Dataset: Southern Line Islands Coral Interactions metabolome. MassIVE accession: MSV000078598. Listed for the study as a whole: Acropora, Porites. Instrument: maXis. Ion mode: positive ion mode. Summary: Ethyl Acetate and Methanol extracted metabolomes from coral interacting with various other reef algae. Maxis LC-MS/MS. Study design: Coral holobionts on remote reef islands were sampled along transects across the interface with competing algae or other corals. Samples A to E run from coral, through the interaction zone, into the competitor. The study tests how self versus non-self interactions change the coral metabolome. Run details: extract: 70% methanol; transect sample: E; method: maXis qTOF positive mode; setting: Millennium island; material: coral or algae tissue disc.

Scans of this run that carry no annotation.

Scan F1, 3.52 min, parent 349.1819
349.1865(100)
235.9187(23)
326.9259(23)
211.9339(18)
268.9136(18)
203.8872(17)
234.8530(17)
113.8723(17)
311.8736(16)
123.1173(16)
169.0347(16)
274.1050(16)
234.9079(16)
299.8996(16)
265.8446(15)
148.9915(15)
312.9008(15)
176.8921(14)
280.1217(14)
287.2047(13)
167.1072(13)
230.9166(13)
256.9411(13)
288.8531(13)
282.9068(12)
243.1698(12)
284.3448(12)
202.9108(11)

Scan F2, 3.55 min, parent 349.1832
349.1842(100)
250.9087(13)
123.0466(12)
139.8180(12)
115.0519(12)
150.0915(12)
206.0926(12)
158.9277(11)
235.1304(11)
137.0851(11)
296.9219(10)
309.9467(10)
307.1324(8)
290.8961(8)
205.9698(8)
229.0842(8)
303.1238(8)
261.3206(5)

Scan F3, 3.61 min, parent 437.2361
437.2372(100)
325.8145(25)
307.9037(24)
366.8475(24)
253.1457(21)
365.0998(21)
342.7968(21)
374.2494(21)
301.0033(20)
388.8079(20)
376.8568(20)
432.0004(20)
320.9149(19)
271.9671(19)
164.9196(18)
279.1330(18)
368.8936(18)
332.8831(18)
424.9308(18)
354.8927(17)
220.9282(16)
263.9493(16)
285.8736(16)
288.8460(16)
346.8882(16)
430.8635(15)
297.1620(15)
390.8395(15)

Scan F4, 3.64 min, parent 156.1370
88.9522(100)
89.9508(59)
133.9801(41)
126.1277(35)
142.0650(32)
143.0726(28)
110.9748(16)

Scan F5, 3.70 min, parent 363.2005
363.1970(100)
212.9209(27)
190.9959(23)
193.0811(21)
261.1272(21)
321.3924(20)
336.8672(19)
199.8881(18)
221.1263(18)
222.9144(18)
338.9014(18)
361.1512(17)
170.9129(17)
361.1852(17)
218.9032(16)
298.8417(16)
153.8476(15)
149.0107(15)
297.7555(13)
332.8609(13)
219.1005(12)
318.9209(12)
302.8774(11)
266.0420(11)
154.0477(5)
236.9526(5)
343.4231(4)
331.0912(2)

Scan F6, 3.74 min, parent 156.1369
88.9510(100)
97.9575(60)
105.0716(54)
133.9755(51)
106.9754(48)
106.9610(46)
136.9708(46)
115.9631(40)
89.9517(38)
120.9427(36)
118.9157(34)
141.0609(32)
143.0702(30)
142.1883(12)

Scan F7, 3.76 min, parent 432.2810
318.8819(100)
178.1141(61)
251.2087(58)
278.8568(58)
140.1381(57)
373.0141(56)
357.2471(55)
252.1236(53)
325.2576(52)
251.1228(51)
157.1385(45)
289.1333(45)
376.8564(45)
232.9257(44)
250.1870(44)
239.9522(43)
362.4043(43)
133.0855(42)
252.0857(42)
347.1919(38)
403.1241(38)
354.9185(35)
381.8474(35)
276.8860(32)
255.0045(26)
321.2498(26)
389.1725(25)
299.0999(23)

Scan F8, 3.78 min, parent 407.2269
407.2232(100)
339.2197(12)
174.8959(11)
227.8922(9)
323.2107(8)
239.0986(8)
315.0085(8)
320.8997(7)
147.1287(7)
313.1391(7)
325.8676(7)
335.8593(7)
405.1837(7)
98.0582(7)
274.0085(7)
405.2334(7)
237.0196(7)
280.9074(7)
305.3447(7)
217.0428(6)
247.8812(6)
270.9891(6)
333.2564(6)
314.8425(6)
349.1857(6)
232.8859(6)
264.8872(6)
257.0742(6)

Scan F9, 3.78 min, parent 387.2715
205.1291(100)
249.9159(54)
327.8827(53)
302.9705(47)
166.0354(42)
206.1366(42)
152.9526(41)
192.0754(41)
209.0225(40)
99.0580(39)
260.8986(39)
310.8820(39)
263.1376(38)
233.1107(37)
328.0413(36)
347.9074(36)
284.8944(34)
300.8920(33)
330.0703(33)
165.9995(32)
178.1192(32)
286.3340(32)
319.8880(32)
385.2047(32)
266.8896(32)
171.0611(31)
243.1312(30)
270.9138(30)

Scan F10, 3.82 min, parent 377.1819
283.8945(100)
286.8802(88)
159.1207(86)
315.1714(86)
338.8793(81)
164.9197(78)
339.8656(76)
243.9396(74)
280.1211(74)
330.6567(74)
220.9752(67)
318.0506(67)
223.1343(66)
289.8511(62)
375.2019(62)
205.1306(59)
262.8894(59)
256.9469(55)
200.0485(53)
235.8631(52)
273.1496(52)
307.9626(52)
319.2159(50)
328.1967(50)
333.1551(48)
273.8869(45)
263.1444(43)
371.9269(33)

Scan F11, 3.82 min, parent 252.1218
218.9343(100)
198.9335(88)
234.9398(88)
150.0108(78)
173.9288(75)
141.0182(73)
167.8744(70)
237.9585(70)
138.0606(69)
235.0110(67)
161.9551(66)
152.9626(63)
156.9190(63)
190.9945(63)
187.0011(62)
234.9664(62)
213.0910(59)
229.0959(59)
125.0993(58)
218.8501(58)
140.0650(56)
236.9280(56)
198.8483(53)
175.0409(52)
123.0795(49)
138.9648(49)
216.9346(48)
153.0463(44)

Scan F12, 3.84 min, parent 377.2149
377.2149(100)
249.0142(16)
251.9089(13)
203.1543(13)
226.0127(12)
178.1222(12)
252.0511(11)
356.8749(11)
191.0731(11)
251.1608(11)
276.9325(11)
270.0992(10)
271.1240(10)
304.1501(10)
296.9045(10)
241.0913(9)
342.9734(9)
326.8678(8)
205.1221(8)
243.9118(8)
251.0220(8)
375.2026(8)
206.1268(7)
224.8801(5)
207.0995(3)
305.7419(2)

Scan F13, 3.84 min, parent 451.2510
451.2492(100)
449.1940(17)
391.3667(13)
143.0392(12)
323.9524(12)
201.1452(12)
269.1351(12)
336.8601(11)
225.9349(11)
266.1493(11)
350.2136(11)
257.0587(11)
377.1927(11)
323.9202(10)
343.0951(10)
348.4243(10)
396.8588(10)
268.1239(10)
239.0529(9)
235.1058(9)
253.0347(9)
336.8126(8)
239.2530(8)
419.2183(8)
286.0787(8)
359.2438(8)
338.9932(7)
433.1964(7)

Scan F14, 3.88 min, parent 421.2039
421.2086(100)
419.2223(59)
129.0705(24)
403.9958(24)
312.0804(23)
403.1721(23)
265.1242(23)
279.8848(22)
224.0332(22)
301.0997(22)
239.1237(21)
359.8853(21)
254.1535(20)
304.8829(20)
339.8732(20)
120.0775(19)
237.1457(19)
177.0877(19)
220.8718(19)
286.0484(19)
323.3759(18)
341.1696(18)
336.1846(18)
363.1777(17)
320.3729(16)
272.8407(16)
178.1168(15)
311.7535(15)

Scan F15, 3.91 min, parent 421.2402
421.2369(100)
370.2098(16)
306.9440(15)
282.9233(14)
309.0888(13)
276.1119(13)
185.1146(12)
319.8746(12)
134.0931(11)
347.8750(11)
306.2366(11)
163.0743(11)
187.0232(11)
210.0372(11)
338.9238(10)
350.8325(10)
295.2028(9)
369.1575(9)
419.2201(9)
364.8831(9)
232.9139(9)
308.9278(9)
337.1015(9)
389.1848(9)
391.1938(9)
292.8615(9)
139.0213(8)
140.9854(8)

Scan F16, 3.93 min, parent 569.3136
569.3153(100)
431.8350(6)
443.8623(5)
483.8118(5)
567.3389(5)
147.1146(5)
370.8343(4)
135.0791(4)
471.2772(4)
319.0102(4)
262.1320(3)
480.2505(3)
562.0590(3)
451.2899(3)
564.7944(3)
339.2500(3)
383.8319(3)
410.8215(3)
356.9918(3)
419.8546(3)
235.0907(3)
384.8542(3)
406.7973(3)
539.7814(3)
361.1857(2)
480.8569(2)
490.7755(2)
401.8468(2)

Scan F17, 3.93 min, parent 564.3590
133.0838(100)
175.0938(42)
446.8066(40)
419.0760(39)
446.8567(37)
131.0704(35)
358.9311(34)
134.0954(33)
395.8091(33)
211.0596(32)
246.1177(32)
480.7827(31)
177.1079(30)
240.0913(30)
455.8806(29)
317.0970(28)
440.3345(28)
493.2920(28)
306.8568(27)
473.9642(26)
396.9028(23)
478.1940(23)
393.8120(21)
562.0921(21)
492.0595(20)
547.3403(19)
271.9146(17)
495.2744(17)

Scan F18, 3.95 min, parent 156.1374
134.9408(100)
142.9843(60)
97.9563(57)
110.0122(55)
133.9730(51)
143.0652(45)
115.9661(44)
116.9767(44)
138.9482(39)
100.9528(37)
140.0437(37)
124.9683(23)
106.9608(21)
143.0247(18)
116.9293(17)

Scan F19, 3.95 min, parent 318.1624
205.1298(100)
252.7273(21)
144.0763(19)
178.1214(19)
303.1473(18)
316.2214(18)
139.1125(17)
259.0822(17)
207.1364(17)
225.8927(16)
249.0986(16)
136.9752(15)
173.0792(15)
316.1773(15)
259.1335(14)
293.0380(14)
293.8562(14)
194.9049(13)
253.1324(13)
177.0848(13)
169.9903(12)
228.1117(12)
268.9062(12)
209.1204(12)
105.0673(12)
256.8828(12)
295.9103(12)
280.9976(11)

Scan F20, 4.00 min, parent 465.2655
465.2648(100)
337.2570(27)
463.2624(23)
358.3729(22)
196.0963(20)
303.3627(20)
125.1327(18)
118.0751(17)
124.0752(17)
169.0965(17)
163.1047(16)
402.0579(16)
332.8393(16)
411.9232(16)
294.1263(16)
321.2820(16)
333.1404(16)
158.0831(15)
228.1301(15)
301.8427(15)
341.8906(15)
382.3435(15)
412.2856(15)
159.1107(14)
205.1279(14)
352.8594(14)
199.1432(14)
251.1734(14)

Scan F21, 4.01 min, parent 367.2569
185.1125(100)
183.1436(79)
205.1280(77)
280.8513(32)
107.9430(31)
156.9615(30)
106.0613(30)
227.8867(29)
110.9706(29)
252.0226(27)
152.9480(27)
227.1032(27)
246.1643(26)
321.2285(26)
228.8853(24)
159.0379(24)
213.0011(23)
303.1027(23)
306.3826(23)
196.0712(23)
336.1445(23)
184.1409(22)
149.0934(21)
350.0349(20)
156.1372(20)
45.9016(19)
101.0630(19)
331.1675(19)

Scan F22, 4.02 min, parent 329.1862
177.1088(100)
289.9030(78)
313.2171(71)
200.1386(67)
225.8720(66)
278.9332(65)
211.1258(55)
220.8779(53)
231.2218(52)
149.0350(51)
289.1570(50)
325.8932(50)
221.0700(49)
244.1355(49)
172.1535(48)
259.0858(48)
133.0831(47)
276.9357(47)
146.1501(45)
230.2000(44)
131.0657(43)
327.2276(43)
283.1507(42)
167.0734(36)
187.0202(36)
268.9326(35)
269.0110(35)
290.9128(34)

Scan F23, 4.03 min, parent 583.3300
583.3327(100)
581.2701(51)
107.9616(37)
187.0856(36)
253.2436(32)
127.0929(31)
269.0926(29)
359.2210(29)
391.9929(28)
449.2116(27)
421.2541(27)
492.0589(27)
525.1534(26)
394.2303(24)
481.1750(24)
514.3227(24)
504.7891(23)
523.2760(23)
324.1566(22)
581.3226(21)
123.0729(18)
435.1745(17)
218.1118(16)
443.9331(14)
435.4237(13)
491.4807(13)
438.1316(13)
404.4879(12)

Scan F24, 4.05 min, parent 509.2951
509.2948(100)
507.2740(17)
278.9203(15)
317.8347(15)
382.4417(15)
141.0610(14)
299.2552(14)
468.2275(14)
274.9194(13)
301.0310(13)
403.2445(13)
257.1388(13)
246.1271(13)
403.9723(13)
315.0130(13)
249.2783(12)
291.0898(12)
378.8571(12)
240.0821(11)
342.1634(11)
254.8841(11)
432.8407(11)
424.8777(10)
331.1353(10)
412.9342(10)
507.2284(10)
368.1716(10)
504.3561(9)

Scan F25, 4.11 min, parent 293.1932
212.0948(100)
230.1052(57)
193.1204(52)
257.1176(42)
194.0815(40)
239.1081(37)
248.1082(36)
202.1284(28)
213.1029(28)
211.1266(27)
175.1095(19)
231.1111(18)
218.7620(18)
220.1330(17)
218.1002(15)
174.0891(14)
260.9120(14)
212.1220(14)
269.1352(14)
160.8958(13)
242.9306(13)
184.1112(13)
185.9875(13)
206.9048(13)
160.1317(12)
212.0495(12)
133.0625(11)
207.1225(11)

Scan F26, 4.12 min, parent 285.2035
224.1412(100)
225.1446(61)
241.1347(57)
258.0968(51)
260.9091(48)
235.0754(45)
197.0451(43)
259.0860(43)
272.2527(43)
201.9704(43)
218.9358(43)
123.8692(42)
258.2921(41)
242.9213(40)
113.9147(39)
175.0016(38)
196.1159(38)
183.1726(37)
217.1162(37)
237.1029(37)
240.0916(37)
265.0239(37)
260.0897(36)
138.0468(35)
246.9332(35)
207.8793(34)
215.0394(33)
181.0749(32)

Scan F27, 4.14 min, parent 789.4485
789.4500(100)
370.8382(24)
655.7407(21)
550.8337(21)
705.8087(20)
595.7785(18)
528.6400(17)
713.7245(17)
363.1782(16)
643.7374(16)
431.8806(16)
724.7153(15)
699.3882(14)
769.4438(13)
491.7594(12)
606.7446(11)
605.7938(10)
696.6906(10)
780.9700(10)
597.7233(9)
786.9551(9)
781.7767(8)
728.9328(6)
784.9241(6)
451.9097(2)

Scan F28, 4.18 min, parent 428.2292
428.2302(100)
144.0773(15)
343.9029(7)
188.0997(7)
267.1698(7)
133.0796(6)
271.0748(6)
341.8059(6)
425.7134(6)
89.0611(6)
140.1381(6)
166.0839(6)
199.1825(6)
406.9174(6)
247.0988(6)
345.2218(6)
360.8677(6)
375.7946(6)
139.0658(5)
205.1278(5)
244.8545(5)
332.2948(5)
319.1770(5)
338.8722(5)
368.8645(5)
425.7346(5)
217.1106(5)
229.0931(5)

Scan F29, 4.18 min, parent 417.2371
276.0125(100)
124.0774(90)
360.3726(87)
133.0843(84)
144.0789(79)
205.1364(76)
157.1411(74)
307.1844(71)
342.9070(71)
355.1399(71)
225.0801(69)
251.1797(69)
350.6979(69)
371.8542(69)
250.1776(68)
284.1698(68)
301.9292(68)
393.2069(66)
237.1373(65)
331.3377(65)
384.8734(63)
283.8981(61)
293.0146(61)
415.0962(61)
153.0661(60)
256.1564(60)
325.0818(60)
378.1558(60)

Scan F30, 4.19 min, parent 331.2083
331.2040(100)
183.0756(19)
263.8715(18)
150.1060(18)
274.8992(18)
261.9127(17)
299.9197(17)
128.8942(17)
237.9218(15)
127.8862(15)
174.8514(15)
236.0711(15)
245.9207(15)
269.8866(14)
183.0271(14)
203.0550(13)
159.0304(13)
177.8991(13)
181.1284(13)
221.0522(13)
132.0771(12)
164.9553(12)
174.9936(12)
145.0984(12)
255.0936(11)
275.0610(10)
329.1928(10)
198.8989(9)

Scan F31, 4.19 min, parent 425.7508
133.0831(100)
166.0896(98)
177.1131(64)
115.0710(61)
398.8755(57)
144.0681(55)
313.1995(54)
378.8644(54)
297.1309(51)
336.9879(51)
387.0474(50)
326.9001(48)
205.1250(47)
305.1610(45)
364.8752(44)
261.1241(43)
221.1292(42)
305.8358(42)
423.1681(42)
257.1863(40)
341.1439(39)
380.1827(39)
186.0906(38)
227.0282(36)
244.0952(35)
255.0332(35)
355.1961(35)
276.8099(34)

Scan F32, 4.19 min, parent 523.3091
523.3052(100)
399.8540(29)
521.2957(23)
132.9890(22)
357.1870(21)
279.1161(21)
447.2017(21)
265.9967(18)
395.9949(17)
300.1404(16)
356.8485(16)
521.3338(16)
449.8615(16)
484.0609(16)
317.0365(15)
370.9298(15)
384.9632(15)
506.2211(15)
444.7681(14)
468.3777(14)
428.8700(14)
342.8665(13)
415.2341(13)
407.0017(12)
361.8741(11)
225.1458(10)
326.7993(10)
508.6826(10)

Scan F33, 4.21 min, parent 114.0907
114.0915(100)

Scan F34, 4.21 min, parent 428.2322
428.2270(100)
124.0774(18)
99.0522(17)
119.0807(16)
404.0037(16)
389.3375(16)
370.1903(15)
95.0875(15)
133.0832(15)
371.1329(15)
377.8462(15)
151.0952(14)
425.2094(14)
362.1846(14)
178.1327(13)
389.9622(13)
404.3839(13)
425.2464(13)
221.1321(12)
342.1666(12)
291.1437(12)
120.0753(11)
341.2284(11)
327.8364(11)
134.0834(11)
211.0854(11)
391.2878(11)
309.1899(10)

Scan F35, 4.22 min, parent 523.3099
523.3035(100)
437.9150(42)
521.2899(35)
332.2077(33)
178.1194(29)
402.9643(28)
191.1803(28)
413.2661(28)
311.1423(25)
337.9422(25)
227.1691(25)
451.5051(25)
215.9918(24)
234.8891(24)
323.8735(24)
340.9123(24)
451.0400(24)
266.9225(22)
388.7997(21)
327.0080(20)
489.2022(20)
374.8075(19)
520.2981(19)
521.2474(19)
448.8109(18)
424.1676(18)
439.7829(18)
452.7959(18)

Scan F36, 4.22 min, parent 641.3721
641.3718(100)
506.2390(33)
497.9839(28)
424.0652(25)
52.9215(24)
428.9771(24)
107.9616(22)
464.8736(22)
490.3342(22)
392.8405(20)
479.7703(20)
597.1095(20)
460.3531(19)
498.9837(19)
595.7478(19)
136.0522(19)
255.1412(18)
448.8657(18)
500.2828(18)
475.0866(17)
534.7155(17)
639.3298(17)
551.8330(17)
469.8001(16)
559.2402(15)
525.0805(15)
611.7202(14)
217.0197(13)

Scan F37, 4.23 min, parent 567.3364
567.3337(100)
565.3227(15)
382.7995(13)
205.1424(11)
237.1982(11)
162.0999(11)
412.3319(10)
469.3739(10)
341.0746(9)
495.2835(9)
458.9286(9)
459.8885(9)
463.9222(9)
410.3458(8)
309.3374(8)
431.7732(8)
489.0533(8)
251.1201(7)
436.3261(7)
455.8596(7)
219.1333(7)
409.1895(7)
490.0221(7)
564.3644(7)
521.7300(7)
552.8115(6)
428.8130(6)
467.9692(6)

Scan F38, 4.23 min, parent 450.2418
450.2430(100)
144.0768(19)
166.0899(11)
293.2160(11)
332.8906(11)
391.8241(10)
359.3122(10)
448.2974(10)
447.2740(10)
256.1377(10)
266.1659(10)
177.1038(9)
448.7400(9)
205.1310(9)
214.9200(9)
268.9331(9)
430.8762(9)
431.8683(9)
447.2200(8)
158.9579(8)
241.1535(8)
410.8822(8)
320.8759(7)
345.8772(7)
133.0833(7)
287.1506(7)
358.8408(7)
447.7455(7)

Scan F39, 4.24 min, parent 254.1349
198.9266(100)
199.9166(67)
234.9458(64)
95.0682(39)
218.9292(38)
241.7318(38)
216.9130(37)
217.9417(37)
121.1049(34)
133.1001(34)
210.9296(34)
119.0896(33)
194.9055(31)
130.9270(30)
162.0923(30)
235.9339(30)
173.9108(28)
128.9622(26)
216.9361(26)
105.0636(26)
131.0887(26)
141.0209(26)
142.0817(23)
146.9313(23)
171.0304(22)
193.1146(20)
216.9216(18)
175.8136(14)

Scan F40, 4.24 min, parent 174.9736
138.9651(100)
138.9463(66)
174.9754(47)
166.0770(46)
101.9514(43)
106.9920(40)
156.9534(40)
120.9385(39)
107.0497(38)
109.0835(38)
157.9582(36)
156.9748(35)
152.9482(34)
150.0087(25)
92.9034(24)
122.9429(15)

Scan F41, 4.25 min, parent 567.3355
567.3330(100)
565.2627(33)
565.3218(33)
407.3078(29)
433.8230(29)
369.2114(27)
395.4850(26)
510.0088(25)
485.3151(24)
431.2980(23)
357.9216(22)
327.1564(21)
256.1155(21)
452.8350(21)
341.1924(20)
472.8388(20)
329.3813(19)
464.1583(19)
389.2323(18)
454.8491(18)
564.9323(18)
233.9419(16)
446.8450(14)
565.0931(12)

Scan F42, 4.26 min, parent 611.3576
611.3640(100)
609.3310(53)
552.7838(32)
192.9765(28)
367.3933(27)
237.0972(27)
378.9194(27)
495.8332(27)
370.8922(26)
515.9049(26)
179.0614(24)
523.9877(24)
181.0886(24)
573.8417(23)
345.1855(21)
429.8401(21)
446.2225(21)
492.3338(19)
533.1943(19)
448.8921(18)
513.8004(18)
567.3000(18)
371.0417(15)
559.8159(13)
555.2761(12)
358.7844(7)
180.0616(6)
520.5308(6)

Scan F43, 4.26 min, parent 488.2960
488.2970(100)
402.6576(40)
332.8647(38)
261.1118(35)
423.3410(34)
381.0067(32)
413.2650(32)
335.2080(32)
352.3742(31)
287.9034(29)
348.0648(29)
341.2770(27)
240.9126(27)
410.8429(27)
332.2194(26)
405.9552(26)
225.1492(26)
346.0773(26)
373.8803(25)
187.0424(24)
457.1186(24)
470.2888(24)
369.8121(23)
400.8106(23)
303.1311(22)
411.8433(21)
257.1071(21)
276.8469(21)

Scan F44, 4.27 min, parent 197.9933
156.9675(100)
138.9583(80)
152.9532(69)
118.9919(55)
176.9798(44)
134.8827(42)
174.9676(42)
143.9455(40)
120.9596(37)
104.9454(37)
140.9595(37)
175.9650(36)
158.9686(35)
122.9496(32)
150.9498(32)
173.0065(32)
96.9384(29)
129.0663(29)
112.9906(28)
116.9319(27)
122.9695(27)
113.8508(27)
80.0475(25)
134.9266(22)
139.9617(22)
143.9717(21)
157.9583(21)
111.0085(21)

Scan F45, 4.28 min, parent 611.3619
611.3615(100)
609.3527(20)
597.2996(18)
244.1512(14)
489.7793(14)
428.8744(13)
458.8471(12)
572.7257(12)
538.2886(11)
435.8228(11)
547.1771(11)
567.8106(11)
464.7280(11)
579.6914(11)
488.2943(10)
608.3188(10)
224.2359(10)
228.1903(10)
249.1713(10)
412.8489(10)
521.5886(10)
546.2557(10)
242.1185(10)
295.7397(10)
412.8894(9)
371.9733(9)
492.8631(9)
577.2883(9)

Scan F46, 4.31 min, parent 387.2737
203.9182(100)
307.9000(96)
139.0072(95)
133.0878(84)
247.0739(82)
289.1335(82)
225.0354(81)
276.8862(79)
264.8748(74)
318.0794(74)
282.9131(72)
279.7883(70)
291.7011(67)
183.0595(63)
239.1546(63)
329.1894(63)
346.8955(60)
205.1300(58)
359.1949(58)
226.1534(54)
322.8358(54)
326.9290(54)
350.8696(54)
287.1368(53)
240.8813(51)
253.1393(47)
328.8752(44)
205.8241(40)

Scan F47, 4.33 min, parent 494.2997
140.1359(100)
457.2604(67)
166.0950(66)
485.2665(64)
385.4130(63)
155.0971(55)
133.0807(54)
355.9022(52)
402.8051(49)
381.3056(47)
411.2615(46)
454.3437(43)
164.1003(42)
411.0234(42)
415.3766(41)
356.1500(40)
376.8995(40)
410.3781(39)
491.7727(39)
421.9086(38)
398.8721(36)
349.1831(34)
213.0334(33)
492.2451(33)
359.8810(32)
392.9161(32)
131.0682(31)
247.1367(31)

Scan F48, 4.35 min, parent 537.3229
537.3156(100)
464.9468(37)
185.0576(36)
295.0487(33)
393.2156(32)
259.1084(31)
342.8630(30)
391.8749(30)
369.0846(29)
117.0889(29)
156.1298(29)
375.0197(29)
359.2572(28)
131.0658(27)
157.0863(27)
416.8785(27)
438.1819(27)
511.9065(25)
482.2325(25)
388.9255(24)
399.0785(23)
535.2636(21)
337.1891(20)
139.8744(19)
177.1116(19)
278.1030(19)
391.2605(19)
493.3404(19)

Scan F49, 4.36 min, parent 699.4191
403.2122(100)
598.1998(93)
264.1465(84)
424.2335(74)
440.1464(70)
593.2012(70)
487.8519(67)
313.8305(66)
568.3235(66)
556.6736(64)
512.8114(59)
263.1221(57)
514.1425(56)
697.4052(54)
584.7772(51)
277.2540(49)
431.1691(49)
435.0918(48)
644.7321(48)
217.0844(41)
598.8084(41)
658.0612(33)
318.0581(26)
568.0436(23)
568.0104(18)
98.0111(16)
440.8105(13)
406.1912(11)

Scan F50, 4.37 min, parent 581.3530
581.3444(100)
159.0757(31)
512.8033(31)
107.9679(28)
348.8446(27)
470.4868(27)
266.1690(26)
285.1472(26)
302.8293(26)
177.0455(25)
350.1506(25)
499.5536(25)
414.2658(24)
535.1764(21)
513.3443(21)
412.8249(20)
454.8231(20)
561.0639(20)
564.3546(19)
579.3399(19)
239.1239(17)
362.9013(17)
544.7870(17)
108.0631(16)
487.0305(16)
514.7928(15)
579.3994(14)
370.8803(13)

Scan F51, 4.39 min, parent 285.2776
140.1414(100)
244.9404(68)
134.9403(47)
157.0814(38)
250.1841(38)
253.9190(38)
224.9400(37)
227.2144(37)
243.1479(37)
139.0730(36)
217.9387(36)
225.1341(36)
135.0555(35)
138.1287(35)
189.1577(35)
219.0655(33)
198.9244(32)
202.0864(31)
109.0938(31)
234.9504(31)
156.1324(29)
261.0983(29)
271.1734(28)
227.8959(26)
246.0022(26)
222.9088(25)
242.0691(25)
255.9083(24)
